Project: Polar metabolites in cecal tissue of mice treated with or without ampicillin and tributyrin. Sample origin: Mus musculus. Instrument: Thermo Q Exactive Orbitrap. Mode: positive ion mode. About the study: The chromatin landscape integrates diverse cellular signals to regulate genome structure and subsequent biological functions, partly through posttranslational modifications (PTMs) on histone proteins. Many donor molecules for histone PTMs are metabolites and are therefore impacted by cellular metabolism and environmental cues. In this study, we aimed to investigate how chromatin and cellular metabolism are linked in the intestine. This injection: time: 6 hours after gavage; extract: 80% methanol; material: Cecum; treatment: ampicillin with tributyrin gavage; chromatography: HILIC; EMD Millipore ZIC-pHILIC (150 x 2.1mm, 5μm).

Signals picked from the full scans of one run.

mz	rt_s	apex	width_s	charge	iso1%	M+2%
625.519	120	6.3e5	16	-	-	-
747.516	120	4.6e5	14	-	-	-
344.225	121	6.3e4	9	-	-	-
758.222	121	5.8e5	11	1	62	42
828.650	121	5.7e5	11	1	70	-
573.488	121	4.6e5	13	-	-	-
793.613	121	4.1e5	5	-	-	-
536.165	121	3.4e5	7	-	-	-
704.583	121	2.6e5	7	-	-	-
702.214	121	2.4e5	5	-	-	-
592.538	121	2.0e5	9	-	-	-
277.180	123	3.7e5	12	-	-	-
259.169	123	1.8e5	12	-	-	-
221.117	123	8.0e4	11	-	-	-
72.044	123	7.2e4	18	-	-	-
336.311	123	5.7e4	13	-	-	-
167.034	123	5.7e4	12	-	-	-
607.492	123	7.1e5	9	1	28	-
631.493	123	6.4e5	11	1	57	-
795.626	123	6.2e5	7	-	-	-
652.551	123	6.0e5	9	1	55	-
844.644	123	5.9e5	9	1	56	-
656.581	123	5.1e5	7	-	-	-
686.358	123	5.1e5	7	1	46	-
645.543	123	5.0e5	9	-	-	-
669.331	123	4.9e5	11	-	-	-
549.488	123	4.8e5	14	1	38	-
589.482	123	4.7e5	7	-	-	-
684.202	123	4.2e5	7	-	-	-
650.538	123	4.1e5	9	-	-	-
696.525	123	3.7e5	7	-	-	-
593.440	123	3.7e5	11	-	-	-
619.528	123	3.6e5	9	-	-	-
660.578	123	3.2e5	7	-	-	-
832.240	123	3.2e5	7	-	-	-
641.516	123	3.1e5	7	-	-	-
527.300	123	2.9e5	11	-	-	-
493.389	123	2.7e5	9	-	-	-
682.540	123	2.7e5	9	-	-	-
716.521	123	2.7e5	14	-	-	-
597.487	123	2.6e5	13	-	-	-
528.426	123	2.3e5	5	-	-	-
613.539	123	2.0e5	9	-	-	-
149.023	125	6.2e5	11	1	8	-
135.080	125	4.2e5	7	-	-	-
313.273	125	3.9e5	16	1	21	-
341.305	125	2.8e5	11	1	24	-
215.128	125	2.6e5	12	1	11	-
429.373	125	2.4e5	9	1	29	-
191.143	125	2.4e5	9	1	15	-
72.969	125	2.1e5	12	-	-	-
366.373	125	1.8e5	9	-	-	-
197.081	125	1.7e5	12	-	-	-
383.330	125	1.4e5	9	-	-	-
279.159	125	1.3e5	12	-	-	-
254.211	125	1.2e5	11	-	-	-
120.088	125	1.2e5	7	-	-	-
399.251	125	9.1e4	12	-	-	-
263.128	125	8.9e4	14	-	-	-
123.117	125	8.4e4	14	-	-	-
227.164	125	8.0e4	14	-	-	-
71.086	125	7.6e4	11	-	-	-
371.316	125	7.5e4	12	-	-	-
181.159	125	7.5e4	11	-	-	-
429.264	125	6.4e4	9	-	-	-
175.148	125	6.0e4	7	-	-	-
436.282	125	6.0e4	11	-	-	-
666.530	125	7.6e5	11	1	46	-
652.498	125	6.8e5	11	-	-	-
591.498	125	6.7e5	9	1	44	-
542.207	125	5.9e5	11	-	-	-
632.524	125	5.9e5	9	-	-	-
548.503	125	5.8e5	9	-	-	-
599.287	125	5.3e5	7	-	-	-
613.482	125	5.2e5	7	1	52	-
690.456	125	5.1e5	11	-	-	-
468.389	125	4.7e5	11	-	-	-
608.474	125	4.6e5	11	-	-	-
472.363	125	4.5e5	12	-	-	-
551.502	125	4.3e5	9	-	-	-
480.836	125	4.3e5	11	-	-	-
593.514	125	4.1e5	7	-	-	-
815.732	125	3.9e5	9	-	-	-
679.568	125	3.9e5	11	-	-	-
497.326	125	3.9e5	9	-	-	-
654.567	125	3.9e5	7	-	-	-
684.558	125	3.7e5	11	-	-	-
447.169	125	3.7e5	12	-	-	-
565.388	125	3.4e5	7	-	-	-
556.530	125	3.3e5	7	-	-	-
826.633	125	3.3e5	11	-	-	-
485.347	125	2.8e5	9	-	-	-
739.622	125	2.6e5	7	-	-	-
485.289	125	2.4e5	7	-	-	-
792.628	125	2.4e5	11	-	-	-
556.441	125	2.3e5	7	-	-	-
565.409	125	2.3e5	7	-	-	-
661.584	125	2.3e5	9	-	-	-
490.426	125	2.1e5	7	-	-	-
376.342	126	7.6e5	9	1	23	-
310.310	126	7.5e5	9	1	20	-
359.315	126	6.9e5	9	1	26	-
209.154	126	6.1e5	11	1	13	-
400.305	126	5.5e5	14	1	22	-
356.262	126	5.0e5	7	1	26	-
358.277	126	4.8e5	7	1	27	-
208.170	126	4.8e5	11	1	12	-
354.337	126	4.1e5	10	1	28	-
198.185	126	3.2e5	9	1	12	-
173.132	126	2.7e5	11	-	-	-
415.341	126	2.4e5	9	1	28	-
95.085	126	2.1e5	14	-	-	-
209.177	126	2.1e5	11	1	15	-
107.085	126	1.9e5	11	-	-	-
430.389	126	1.8e5	11	1	32	-
81.070	126	1.8e5	12	-	-	-
313.143	126	1.8e5	12	1	24	-
163.148	126	1.6e5	9	-	-	-
57.069	126	1.6e5	14	-	-	-
433.353	126	1.5e5	10	-	-	-
427.357	126	1.5e5	7	-	-	-
344.262	126	1.4e5	7	-	-	-
320.207	126	1.3e5	19	-	-	-
334.310	126	1.2e5	12	-	-	-
428.337	126	1.1e5	10	-	-	-
133.064	126	1.1e5	7	-	-	-
198.149	126	1.0e5	10	-	-	-
355.368	126	1.0e5	9	-	-	-
57.070	126	9.5e4	12	-	-	-
385.346	126	9.2e4	9	-	-	-
361.200	126	8.8e4	12	-	-	-
401.340	126	8.7e4	7	-	-	-
193.159	126	8.6e4	11	-	-	-
388.341	126	8.6e4	12	-	-	-
418.352	126	8.4e4	10	-	-	-
369.182	126	8.1e4	10	-	-	-
328.321	126	7.4e4	10	-	-	-
149.132	126	7.4e4	7	-	-	-
356.352	126	7.4e4	9	-	-	-
135.117	126	6.9e4	14	-	-	-
83.085	126	6.9e4	9	-	-	-
170.154	126	6.3e4	12	-	-	-
415.357	126	5.9e4	9	-	-	-
424.364	126	5.9e4	12	-	-	-
628.182	127	6.6e5	9	-	-	-
692.494	127	5.7e5	11	-	-	-
516.389	127	5.5e5	11	-	-	-
524.361	127	5.2e5	11	-	-	-
820.584	127	5.0e5	23	-	-	-
618.414	127	4.8e5	12	-	-	-
504.426	127	4.7e5	9	-	-	-
468.405	127	4.4e5	9	-	-	-
502.850	127	4.2e5	11	-	-	-
537.378	127	3.0e5	7	-	-	-
615.455	127	3.0e5	9	-	-	-
387.310	128	6.5e5	14	1	22	-
370.295	128	5.2e5	16	1	26	-
405.321	128	4.3e5	12	1	21	-
282.279	128	3.0e5	14	1	21	-
356.279	128	2.5e5	16	1	16	-
398.241	128	1.7e5	5	-	-	-
334.253	128	1.5e5	7	-	-	-
91.054	128	1.4e5	14	-	-	-
386.209	128	1.3e5	10	-	-	-
316.230	128	1.1e5	9	-	-	-
397.295	128	9.4e4	16	-	-	-
368.315	128	8.8e4	16	-	-	-
380.337	128	8.4e4	16	-	-	-
216.159	128	8.2e4	10	-	-	-
416.373	128	7.6e4	11	-	-	-
64.016	128	7.6e4	14	-	-	-
453.167	128	7.5e5	9	-	-	-
441.321	128	5.8e5	16	-	-	-
751.511	128	5.5e5	10	-	-	-
865.649	128	5.4e5	16	-	-	-
736.523	128	4.7e5	19	-	-	-
502.346	128	4.1e5	18	-	-	-
848.652	128	3.7e5	9	-	-	-
743.433	128	3.7e5	7	-	-	-
526.431	128	2.7e5	7	-	-	-
570.457	128	2.3e5	7	-	-	-
438.378	128	1.6e5	5	-	-	-
357.300	130	5.1e5	16	1	21	-
375.311	130	3.7e5	16	1	26	-
397.201	130	3.6e5	14	1	24	-
295.118	130	2.7e5	12	1	16	-
353.268	130	2.5e5	16	1	21	-
299.149	130	1.7e5	12	-	-	-
308.295	130	1.4e5	18	-	-	-
326.305	130	1.3e5	14	-	-	-
324.289	130	1.3e5	16	-	-	-
414.215	130	1.1e5	7	-	-	-
392.338	130	1.1e5	16	-	-	-
437.194	130	9.8e4	7	-	-	-
370.332	130	9.8e4	14	-	-	-
165.076	130	9.4e4	12	-	-	-
147.065	130	7.0e4	12	-	-	-
411.251	130	6.5e4	9	-	-	-
699.406	130	7.3e5	7	-	-	-
846.441	130	6.5e5	9	-	-	-
